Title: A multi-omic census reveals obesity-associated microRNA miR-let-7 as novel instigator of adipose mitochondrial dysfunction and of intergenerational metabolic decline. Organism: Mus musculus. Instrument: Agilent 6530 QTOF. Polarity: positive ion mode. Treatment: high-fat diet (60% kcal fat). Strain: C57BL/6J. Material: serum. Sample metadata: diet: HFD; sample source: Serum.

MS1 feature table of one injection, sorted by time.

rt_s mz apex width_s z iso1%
227 129.535 8.5e2 2 - -
227 150.050 9.7e2 2 - -
227 163.097 3.8e3 2 - -
227 484.755 3.4e3 2 - -
227 191.091 3.0e3 2 - -
227 713.218 2.6e3 1 - -
227 189.123 2.3e3 2 - -
227 447.179 2.0e3 2 - -
227 124.028 1.4e3 2 - -
227 211.108 1.4e3 3 - -
227 826.306 8.1e2 2 - -
227 116.073 7.9e2 3 - -
227 280.134 6.7e2 3 - -
228 178.053 2.5e3 2 - -
228 103.040 1.5e3 4 - -
228 302.126 1.2e3 3 - -
228 601.302 3.5e3 2 2 61
228 269.040 1.6e3 2 - -
228 394.166 1.3e3 2 - -
228 376.169 1.1e3 3 - -
228 159.970 8.0e2 5 - -
228 451.133 3.1e3 2 - -
228 417.065 2.2e3 2 - -
228 245.067 1.3e3 2 - -
228 423.082 1.0e3 2 - -
229 340.196 3.9e3 2 - -
229 362.177 2.9e3 2 - -
229 359.836 1.6e3 2 - -
229 542.255 1.1e3 2 - -
229 356.227 3.5e3 2 - -
229 532.261 2.7e3 2 - -
229 539.250 2.5e3 2 - -
229 355.174 2.3e3 2 - -
229 365.494 2.0e3 3 - -
229 546.733 9.2e2 2 - -
229 429.151 9.0e2 2 - -
230 355.098 1.2e3 2 - -
230 200.139 8.1e2 3 - -
230 365.824 8.1e2 2 - -
230 277.127 4.1e3 3 - -
